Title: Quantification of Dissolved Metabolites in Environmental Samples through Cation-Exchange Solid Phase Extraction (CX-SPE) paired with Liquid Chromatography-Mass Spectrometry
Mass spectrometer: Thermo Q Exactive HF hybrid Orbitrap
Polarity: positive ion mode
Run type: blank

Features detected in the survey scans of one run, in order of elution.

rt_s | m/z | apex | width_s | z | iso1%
338 | 383.134 | 1.7e4 | 20 | - | -
338 | 82.945 | 1.7e4 | 8 | - | -
339 | 132.066 | 4.0e4 | 26 | - | -
339 | 212.165 | 1.9e4 | 8 | - | -
340 | 105.045 | 1.2e5 | 8 | - | -
340 | 304.176 | 1.9e4 | 25 | - | -
340 | 189.066 | 1.5e4 | 10 | - | -
340 | 191.129 | 1.5e4 | 13 | - | -
341 | 224.092 | 1.6e4 | 14 | - | -
342 | 209.154 | 3.4e4 | 121 | - | -
342 | 457.069 | 2.9e4 | 14 | - | -
342 | 227.248 | 2.4e4 | 25 | - | -
342 | 281.150 | 1.8e4 | 8 | - | -
342 | 388.254 | 1.7e4 | 12 | - | -
342 | 329.171 | 1.7e4 | 11 | - | -
342 | 138.055 | 1.6e4 | 8 | - | -
343 | 245.981 | 5.3e4 | 13 | - | -
343 | 506.206 | 2.7e4 | 127 | - | -
343 | 123.081 | 2.6e4 | 192 | - | -
343 | 136.051 | 2.4e4 | 18 | - | -
343 | 416.215 | 2.2e4 | 11 | - | -
343 | 210.043 | 2.2e4 | 21 | - | -
343 | 668.157 | 2.2e4 | 9 | - | -
343 | 154.098 | 2.1e4 | 17 | - | -
343 | 141.114 | 1.8e4 | 11 | - | -
343 | 176.118 | 1.6e4 | 6 | - | -
343 | 252.940 | 1.6e4 | 8 | - | -
343 | 420.121 | 1.2e5 | 158 | - | -
343 | 157.170 | 4.4e4 | 109 | - | -
343 | 149.014 | 2.2e4 | 33 | - | -
343 | 163.087 | 2.0e4 | 42 | - | -
344 | 392.192 | 2.0e4 | 22 | - | -
344 | 179.064 | 1.9e4 | 15 | - | -
344 | 216.124 | 1.6e4 | 11 | - | -
345 | 371.327 | 2.0e4 | 21 | - | -
345 | 103.956 | 1.5e4 | 8 | - | -
347 | 181.033 | 2.1e4 | 48 | - | -
347 | 258.243 | 2.0e4 | 16 | - | -
348 | 261.160 | 1.6e4 | 18 | - | -
348 | 154.050 | 1.5e4 | 9 | - | -
349 | 467.147 | 2.4e4 | 10 | - | -
349 | 452.322 | 1.7e4 | 17 | - | -
349 | 422.202 | 1.5e4 | 15 | - | -
349 | 354.051 | 1.5e4 | 6 | - | -
350 | 255.207 | 1.7e4 | 24 | - | -
351 | 148.039 | 2.7e4 | 25 | - | -
351 | 277.155 | 1.8e4 | 18 | - | -
351 | 358.234 | 1.7e4 | 13 | - | -
352 | 126.077 | 2.7e4 | 12 | - | -
352 | 112.062 | 2.7e4 | 27 | - | -
352 | 211.108 | 2.6e4 | 31 | - | -
352 | 464.993 | 2.4e4 | 45 | - | -
352 | 198.112 | 2.0e4 | 9 | - | -
352 | 230.118 | 2.0e4 | 25 | - | -
352 | 100.087 | 2.0e4 | 26 | - | -
352 | 252.138 | 1.9e4 | 19 | - | -
352 | 319.055 | 1.8e4 | 16 | - | -
352 | 110.080 | 1.5e4 | 10 | - | -
353 | 308.197 | 2.2e4 | 100 | - | -
353 | 94.053 | 1.8e4 | 16 | - | -
353 | 149.060 | 1.7e4 | 10 | - | -
353 | 179.064 | 1.6e4 | 9 | - | -
354 | 166.050 | 5.2e4 | 23 | - | -
354 | 146.118 | 3.5e4 | 40 | - | -
354 | 188.032 | 3.0e4 | 29 | - | -
354 | 352.047 | 2.8e4 | 27 | - | -
354 | 340.123 | 2.8e4 | 9 | - | -
354 | 140.959 | 2.4e4 | 19 | - | -
354 | 235.913 | 2.2e4 | 40 | - | -
354 | 421.234 | 2.0e4 | 20 | - | -
354 | 385.197 | 1.9e4 | 11 | - | -
354 | 152.118 | 1.9e4 | 6 | - | -
354 | 101.079 | 1.7e4 | 8 | - | -
354 | 436.343 | 1.6e4 | 10 | - | -
354 | 251.985 | 1.5e4 | 11 | - | -
355 | 105.045 | 1.1e5 | 14 | - | -
355 | 411.261 | 2.8e4 | 131 | - | -
355 | 250.941 | 2.7e4 | 53 | - | -
355 | 211.293 | 2.5e4 | 47 | - | -
355 | 412.992 | 2.2e4 | 10 | - | -
355 | 410.374 | 1.9e4 | 7 | - | -
355 | 281.150 | 1.9e4 | 9 | - | -
355 | 88.022 | 1.8e4 | 8 | - | -
355 | 178.986 | 1.8e4 | 21 | - | -
355 | 191.129 | 1.8e4 | 11 | - | -
355 | 218.211 | 1.8e4 | 52 | - | -
355 | 371.327 | 1.7e4 | 5 | - | -
355 | 439.211 | 1.7e4 | 9 | - | -
355 | 398.994 | 1.7e4 | 7 | - | -
355 | 244.118 | 1.7e4 | 23 | - | -
355 | 695.145 | 1.6e4 | 13 | - | -
355 | 536.165 | 1.5e4 | 10 | - | -
356 | 156.102 | 2.4e4 | 14 | - | -
356 | 151.033 | 2.3e4 | 119 | - | -
357 | 121.076 | 2.0e4 | 11 | - | -
357 | 190.098 | 1.9e4 | 11 | - | -
357 | 209.013 | 1.9e4 | 22 | - | -
357 | 252.940 | 1.7e4 | 10 | - | -
358 | 354.336 | 2.5e4 | 15 | - | -
358 | 82.945 | 2.1e4 | 28 | - | -
358 | 143.118 | 2.0e4 | 75 | - | -
358 | 493.327 | 1.9e4 | 17 | - | -
358 | 167.118 | 1.9e4 | 14 | - | -
358 | 657.256 | 1.6e4 | 8 | - | -
359 | 369.101 | 2.1e4 | 16 | - | -
359 | 300.202 | 1.8e4 | 10 | - | -
359 | 246.134 | 1.7e4 | 8 | - | -
359 | 434.039 | 1.6e4 | 5 | - | -
359 | 135.067 | 1.5e4 | 8 | - | -
359 | 146.081 | 1.5e4 | 12 | - | -
360 | 91.051 | 1.1e5 | 19 | - | -
360 | 79.042 | 3.3e4 | 376 | - | -
360 | 140.118 | 2.6e4 | 56 | - | -
360 | 140.107 | 1.8e4 | 37 | - | -
360 | 82.053 | 1.9e4 | 6 | - | -
361 | 149.060 | 1.8e4 | 7 | - | -
361 | 156.138 | 1.7e4 | 9 | - | -
362 | 86.097 | 2.1e4 | 34 | - | -
362 | 137.082 | 1.5e4 | 10 | - | -
363 | 212.165 | 1.6e4 | 9 | - | -
363 | 100.087 | 1.5e4 | 6 | - | -
364 | 138.055 | 2.0e4 | 16 | - | -
365 | 256.059 | 4.4e4 | 76 | - | -
365 | 406.057 | 1.8e4 | 8 | - | -
365 | 430.020 | 1.6e4 | 12 | - | -
365 | 410.374 | 1.6e4 | 11 | - | -
366 | 141.074 | 3.6e4 | 19 | - | -
366 | 158.118 | 1.9e4 | 36 | - | -
366 | 352.260 | 1.5e4 | 6 | - | -
367 | 163.050 | 4.3e4 | 30 | - | -
367 | 410.183 | 2.6e4 | 45 | - | -
367 | 141.114 | 2.0e4 | 32 | - | -
367 | 258.243 | 1.8e4 | 20 | - | -
367 | 224.092 | 1.7e4 | 11 | - | -
367 | 102.055 | 1.7e4 | 8 | - | -
367 | 179.064 | 1.5e4 | 5 | - | -
368 | 105.045 | 1.2e5 | 19 | - | -
368 | 353.207 | 4.0e4 | 54 | - | -
368 | 294.033 | 3.3e4 | 73 | - | -
368 | 154.098 | 2.8e4 | 47 | - | -
368 | 144.928 | 2.7e4 | 74 | - | -
368 | 244.264 | 2.3e4 | 21 | - | -
368 | 422.203 | 2.1e4 | 7 | - | -
368 | 108.056 | 2.1e4 | 9 | - | -
368 | 388.197 | 1.9e4 | 9 | - | -
368 | 536.166 | 1.7e4 | 9 | - | -
368 | 381.110 | 1.6e4 | 11 | - | -
369 | 461.139 | 3.0e4 | 44 | - | -
369 | 298.176 | 2.5e4 | 188 | - | -
369 | 388.254 | 1.9e4 | 31 | - | -
369 | 185.129 | 1.8e4 | 10 | - | -
369 | 164.093 | 1.8e4 | 14 | - | -
369 | 163.123 | 1.6e4 | 6 | - | -
370 | 152.071 | 2.8e4 | 73 | - | -
370 | 240.142 | 2.0e4 | 53 | - | -
370 | 182.118 | 1.9e4 | 9 | - | -
370 | 234.185 | 1.8e4 | 34 | - | -
370 | 392.192 | 1.6e4 | 27 | - | -
370 | 73.065 | 1.5e4 | 6 | - | -
371 | 198.149 | 2.9e4 | 185 | - | -
371 | 126.077 | 2.9e4 | 14 | - | -
371 | 94.053 | 1.9e4 | 26 | - | -
372 | 88.022 | 1.8e4 | 24 | - | -
373 | 474.145 | 3.1e4 | 30 | - | -
373 | 358.163 | 2.6e4 | 44 | - | -
373 | 109.102 | 2.4e4 | 30 | - | -
373 | 251.985 | 1.9e4 | 7 | - | -
374 | 225.033 | 7.2e4 | 16 | - | -
374 | 302.244 | 4.7e4 | 341 | - | -
374 | 445.667 | 3.6e4 | 20 | - | -
374 | 340.123 | 2.8e4 | 27 | - | -
374 | 261.160 | 2.5e4 | 9 | - | -
374 | 261.121 | 2.5e4 | 76 | - | -
374 | 227.245 | 2.2e4 | 27 | - | -
374 | 209.013 | 2.0e4 | 9 | - | -
374 | 105.034 | 1.9e4 | 25 | - | -
374 | 180.113 | 1.9e4 | 39 | - | -
374 | 170.129 | 1.8e4 | 19 | - | -
374 | 416.215 | 1.8e4 | 7 | - | -
374 | 421.234 | 1.7e4 | 14 | - | -
374 | 302.139 | 1.7e4 | 6 | - | -
375 | 239.149 | 3.0e4 | 207 | - | -
375 | 407.050 | 2.9e4 | 26 | - | -
375 | 135.044 | 2.4e4 | 50 | - | -
375 | 225.123 | 1.5e4 | 9 | - | -
376 | 292.036 | 9.2e4 | 73 | - | -
376 | 277.155 | 1.8e4 | 14 | - | -
377 | 352.047 | 1.6e4 | 13 | - | -
377 | 505.121 | 2.6e4 | 72 | - | -
377 | 506.040 | 2.3e4 | 73 | - | -
377 | 132.056 | 2.3e4 | 38 | - | -
377 | 140.959 | 2.1e4 | 10 | - | -
377 | 318.301 | 2.1e4 | 61 | - | -
377 | 117.103 | 2.0e4 | 7 | - | -
377 | 294.134 | 2.0e4 | 22 | - | -
377 | 316.321 | 1.6e4 | 14 | - | -
378 | 339.621 | 7.7e4 | 69 | - | -
378 | 503.124 | 5.6e4 | 43 | - | -
378 | 222.113 | 3.7e4 | 36 | - | -
378 | 493.327 | 1.7e4 | 16 | - | -
378 | 85.040 | 1.7e4 | 12 | - | -
378 | 243.134 | 1.7e4 | 6 | - | -
379 | 80.948 | 5.2e4 | 74 | - | -
379 | 127.050 | 2.7e4 | 48 | - | -
379 | 452.322 | 1.9e4 | 16 | - | -
379 | 252.138 | 1.8e4 | 8 | - | -
380 | 245.079 | 2.5e4 | 78 | - | -
380 | 220.169 | 2.0e4 | 9 | - | -
381 | 114.055 | 4.0e4 | 17 | - | -
381 | 188.128 | 2.3e4 | 76 | - | -
381 | 319.055 | 2.1e4 | 17 | - | -
381 | 167.118 | 1.9e4 | 32 | - | -
381 | 164.118 | 1.8e4 | 6 | - | -
381 | 141.102 | 1.6e4 | 17 | - | -
381 | 194.129 | 1.6e4 | 9 | - | -
382 | 195.027 | 9.9e4 | 29 | - | -
383 | 105.045 | 1.1e5 | 5 | - | -
383 | 405.200 | 1.1e5 | 77 | - | -
383 | 212.164 | 2.8e4 | 33 | - | -
383 | 467.147 | 2.4e4 | 37 | - | -
383 | 251.223 | 2.0e4 | 45 | - | -
383 | 398.374 | 1.9e4 | 6 | - | -
384 | 251.055 | 3.0e4 | 167 | - | -
384 | 550.709 | 2.5e4 | 42 | - | -
384 | 579.688 | 2.0e4 | 15 | - | -
384 | 232.062 | 1.9e4 | 22 | - | -
385 | 656.253 | 5.5e4 | 75 | - | -
385 | 504.124 | 2.1e4 | 10 | - | -
386 | 106.066 | 2.8e4 | 12 | - | -
386 | 108.045 | 2.3e4 | 8 | - | -
386 | 108.081 | 2.1e4 | 28 | - | -
386 | 147.092 | 1.8e4 | 4 | - | -
387 | 105.045 | 1.0e5 | 7 | - | -
387 | 112.062 | 7.8e4 | 16 | - | -
387 | 96.056 | 7.6e4 | 20 | - | -
387 | 224.100 | 3.2e4 | 69 | - | -
387 | 406.204 | 3.2e4 | 49 | - | -
387 | 144.081 | 3.1e4 | 32 | - | -
387 | 70.041 | 2.9e4 | 8 | - | -
387 | 216.066 | 2.4e4 | 29 | - | -
387 | 179.064 | 2.3e4 | 20 | - | -
387 | 135.067 | 2.2e4 | 9 | - | -
387 | 140.107 | 2.1e4 | 26 | - | -
387 | 121.076 | 1.9e4 | 36 | - | -
387 | 234.185 | 1.7e4 | 7 | - | -
387 | 368.601 | 1.5e4 | 14 | - | -
387 | 289.139 | 1.5e4 | 8 | - | -
388 | 120.056 | 4.6e4 | 8 | - | -
388 | 120.081 | 3.0e4 | 69 | - | -
388 | 134.097 | 2.6e4 | 22 | - | -
388 | 261.160 | 2.6e4 | 33 | - | -
388 | 97.051 | 2.3e4 | 13 | - | -
388 | 136.076 | 2.0e4 | 26 | - | -
388 | 73.085 | 1.7e4 | 6 | - | -
389 | 252.049 | 2.7e4 | 91 | - | -
390 | 165.139 | 1.8e4 | 9 | - | -
390 | 204.124 | 1.7e4 | 10 | - | -
390 | 493.327 | 1.5e4 | 11 | - | -
391 | 101.035 | 2.5e4 | 9 | - | -
391 | 406.057 | 1.7e4 | 15 | - | -
392 | 210.074 | 5.2e4 | 10 | - | -
392 | 283.165 | 1.8e4 | 8 | - | -
393 | 403.234 | 3.0e4 | 90 | - | -
393 | 117.103 | 2.7e4 | 24 | - | -
393 | 158.097 | 2.5e4 | 37 | - | -
393 | 121.040 | 2.4e4 | 18 | - | -
393 | 669.158 | 2.2e4 | 7 | - | -
393 | 339.265 | 1.9e4 | 18 | - | -
393 | 138.055 | 1.9e4 | 16 | - | -
393 | 89.060 | 1.9e4 | 17 | - | -
393 | 101.108 | 1.7e4 | 12 | - | -
393 | 181.034 | 1.6e4 | 16 | - | -
394 | 425.178 | 5.7e4 | 43 | - | -
394 | 136.051 | 3.8e4 | 20 | - | -
394 | 345.181 | 2.9e4 | 36 | - | -
394 | 91.042 | 2.2e4 | 56 | - | -
394 | 108.056 | 2.1e4 | 32 | - | -
394 | 198.112 | 2.1e4 | 21 | - | -
394 | 110.080 | 2.0e4 | 40 | - | -
394 | 318.300 | 2.0e4 | 12 | - | -
394 | 163.123 | 1.8e4 | 8 | - | -
394 | 161.096 | 1.7e4 | 16 | - | -
394 | 88.022 | 1.6e4 | 7 | - | -
394 | 416.215 | 1.5e4 | 13 | - | -
395 | 290.269 | 8.4e4 | 360 | - | -
395 | 674.108 | 3.1e4 | 15 | - | -
395 | 137.071 | 3.0e4 | 84 | - | -
395 | 155.082 | 2.7e4 | 82 | - | -
395 | 568.565 | 2.7e4 | 13 | - | -
395 | 95.050 | 2.5e4 | 41 | - | -
395 | 369.101 | 2.0e4 | 7 | - | -
395 | 126.055 | 2.0e4 | 5 | - | -
395 | 302.139 | 2.0e4 | 14 | - | -
395 | 233.112 | 1.9e4 | 4 | - | -
395 | 111.081 | 1.9e4 | 9 | - | -
396 | 424.186 | 1.0e5 | 242 | - | -
396 | 246.145 | 2.4e4 | 16 | - | -
396 | 216.124 | 2.3e4 | 54 | - | -
397 | 126.078 | 4.2e4 | 29 | - | -
397 | 167.082 | 2.7e4 | 17 | - | -
397 | 279.159 | 2.7e4 | 38 | - | -
397 | 148.112 | 2.6e4 | 133 | - | -
397 | 646.175 | 2.5e4 | 18 | - | -
397 | 285.974 | 2.4e4 | 9 | - | -
397 | 435.087 | 2.3e4 | 10 | - | -
397 | 178.108 | 1.9e4 | 17 | - | -
397 | 149.060 | 1.8e4 | 8 | - | -
397 | 105.070 | 1.7e4 | 7 | - | -
398 | 380.174 | 6.9e4 | 99 | - | -
398 | 505.221 | 6.7e4 | 73 | - | -
398 | 394.190 | 4.0e4 | 19 | - | -
398 | 425.008 | 3.8e4 | 9 | - | -
398 | 280.121 | 3.8e4 | 73 | - | -
398 | 506.206 | 3.7e4 | 59 | - | -
398 | 211.293 | 3.2e4 | 15 | - | -
398 | 139.988 | 3.1e4 | 242 | - | -
398 | 227.242 | 2.8e4 | 17 | - | -
398 | 288.144 | 2.2e4 | 20 | - | -
398 | 180.113 | 2.2e4 | 15 | - | -
398 | 85.040 | 2.1e4 | 16 | - | -
398 | 109.102 | 2.0e4 | 43 | - | -
398 | 149.014 | 1.8e4 | 13 | - | -
398 | 388.254 | 1.7e4 | 15 | - | -
399 | 446.990 | 7.8e4 | 13 | - | -
399 | 468.973 | 7.4e4 | 12 | - | -
399 | 336.148 | 6.8e4 | 35 | - | -
399 | 170.081 | 5.7e4 | 13 | - | -
399 | 368.050 | 4.3e4 | 10 | - | -
399 | 261.955 | 4.2e4 | 10 | - | -
399 | 438.179 | 4.1e4 | 59 | - | -
399 | 150.091 | 2.8e4 | 85 | - | -
399 | 247.166 | 2.5e4 | 81 | - | -
399 | 658.078 | 2.4e4 | 13 | - | -
399 | 244.264 | 2.3e4 | 20 | - | -
399 | 297.192 | 2.3e4 | 23 | - | -
399 | 243.044 | 2.1e4 | 6 | - | -
399 | 134.097 | 1.7e4 | 18 | - | -
399 | 163.087 | 1.6e4 | 7 | - | -
400 | 105.045 | 1.1e5 | 21 | - | -
400 | 680.060 | 4.6e4 | 17 | - | -
400 | 290.073 | 3.2e4 | 17 | - | -
400 | 178.986 | 2.0e4 | 26 | - | -
400 | 616.265 | 1.7e4 | 8 | - | -
400 | 403.234 | 1.7e4 | 8 | - | -
400 | 115.123 | 1.7e4 | 9 | - | -
402 | 298.176 | 2.9e4 | 64 | - | -
403 | 95.050 | 3.0e4 | 41 | - | -
403 | 132.066 | 2.9e4 | 34 | - | -
403 | 156.102 | 2.7e4 | 41 | - | -
403 | 126.055 | 2.5e4 | 14 | - | -
403 | 108.081 | 2.2e4 | 34 | - | -
403 | 224.092 | 2.1e4 | 7 | - | -
403 | 102.055 | 1.7e4 | 16 | - | -
404 | 226.211 | 2.8e4 | 76 | - | -
404 | 207.124 | 2.1e4 | 31 | - | -
404 | 189.020 | 2.1e4 | 9 | - | -
405 | 273.147 | 2.7e4 | 23 | - | -
405 | 168.029 | 2.5e4 | 7 | - | -
405 | 366.211 | 2.3e4 | 26 | - | -
405 | 151.033 | 2.1e4 | 44 | - | -
405 | 153.066 | 2.0e4 | 19 | - | -
405 | 67.030 | 2.0e4 | 11 | - | -
405 | 245.150 | 1.9e4 | 16 | - | -
405 | 211.108 | 1.8e4 | 8 | - | -
405 | 191.129 | 1.7e4 | 6 | - | -
405 | 416.215 | 1.6e4 | 7 | - | -
405 | 138.969 | 1.6e4 | 14 | - | -
407 | 675.107 | 2.7e4 | 12 | - | -
407 | 113.084 | 2.4e4 | 21 | - | -
407 | 218.211 | 2.0e4 | 7 | - | -
407 | 147.076 | 9.6e4 | 18 | - | -
407 | 422.184 | 9.3e4 | 79 | - | -
407 | 171.084 | 2.7e4 | 50 | - | -
407 | 222.149 | 2.6e4 | 26 | - | -
407 | 96.058 | 2.6e4 | 181 | - | -
407 | 240.142 | 2.0e4 | 19 | - | -
407 | 412.992 | 1.9e4 | 6 | - | -
407 | 161.096 | 1.9e4 | 20 | - | -
407 | 294.134 | 1.5e4 | 8 | - | -
408 | 668.157 | 7.9e4 | 9 | - | -
408 | 193.002 | 3.5e4 | 313 | - | -
408 | 562.613 | 2.3e4 | 6 | - | -
408 | 371.327 | 2.1e4 | 21 | - | -
408 | 523.232 | 1.9e4 | 8 | - | -
408 | 245.096 | 1.9e4 | 23 | - | -
408 | 668.657 | 1.7e4 | 7 | - | -
409 | 556.661 | 3.3e4 | 7 | - | -
409 | 123.081 | 2.5e4 | 59 | - | -
409 | 399.972 | 2.0e4 | 11 | - | -
409 | 170.027 | 1.8e4 | 10 | - | -
410 | 137.046 | 8.2e4 | 16 | - | -
410 | 261.121 | 2.7e4 | 27 | - | -
410 | 153.066 | 2.3e4 | 35 | - | -
410 | 484.058 | 1.8e4 | 15 | - | -
410 | 101.108 | 1.7e4 | 9 | - | -
410 | 233.112 | 1.6e4 | 8 | - | -
411 | 86.097 | 5.6e4 | 17 | - | -
411 | 162.113 | 4.9e4 | 19 | - | -
411 | 85.040 | 1.6e4 | 12 | - | -
411 | 91.042 | 1.6e4 | 7 | - | -
